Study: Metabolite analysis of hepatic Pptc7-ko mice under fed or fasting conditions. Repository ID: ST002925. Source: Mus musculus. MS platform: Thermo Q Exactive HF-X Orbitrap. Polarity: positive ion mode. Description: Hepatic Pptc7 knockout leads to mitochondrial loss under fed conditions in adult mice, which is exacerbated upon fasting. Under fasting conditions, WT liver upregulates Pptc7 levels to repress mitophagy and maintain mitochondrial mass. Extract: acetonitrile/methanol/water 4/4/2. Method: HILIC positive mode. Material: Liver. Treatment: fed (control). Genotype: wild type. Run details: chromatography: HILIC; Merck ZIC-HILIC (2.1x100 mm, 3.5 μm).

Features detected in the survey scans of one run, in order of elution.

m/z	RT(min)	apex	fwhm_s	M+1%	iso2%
106.069	5.26	3.9e5	30	-	-
317.189	5.27	9.9e5	21	-	-
892.694	5.28	1.4e6	13	63	20
210.087	5.32	2.7e5	145	-	-
186.222	5.36	5.8e5	15	-	-
104.107	5.37	1.5e6	96	-	-
364.284	5.37	5.1e5	16	-	-
210.134	5.41	1.7e6	26	-	-
81.045	5.41	1.3e6	3	-	-
98.072	5.41	9.4e5	3	-	-
113.071	5.41	5.4e5	5	-	-
176.038	5.41	2.8e5	90	-	-
301.194	5.42	7.2e5	17	-	-
750.519	5.42	3.5e5	58	-	-
125.090	5.42	3.4e5	56	-	-
172.079	5.45	1.1e6	17	-	-
143.082	5.47	3.1e5	205	-	-
540.447	5.47	2.7e5	128	-	-
371.229	5.54	2.6e5	25	-	-
81.045	5.55	1.3e6	3	-	-
98.072	5.55	7.5e5	3	-	-
864.663	5.60	3.7e5	11	59	-
198.079	5.60	2.7e5	20	-	-
104.993	5.61	2.8e6	17	-	-
84.081	5.63	4.7e5	82	-	-
98.072	5.67	6.4e5	2	-	-
576.237	5.68	4.7e5	74	-	-
539.284	5.69	1.3e6	74	-	-
709.515	5.69	7.3e5	142	-	-
97.077	5.70	7.5e5	179	-	-
554.255	5.70	5.9e5	76	29	-
560.263	5.74	1.5e6	71	-	-
534.329	5.74	1.3e6	71	-	-
79.990	5.76	1.9e6	35	-	-
277.140	5.76	8.0e5	18	-	-
98.072	5.76	6.7e5	4	-	-
148.025	5.76	5.2e5	15	-	-
890.544	5.76	4.5e5	17	62	27
250.080	5.76	3.8e5	23	-	-
645.240	5.76	3.0e5	55	-	-
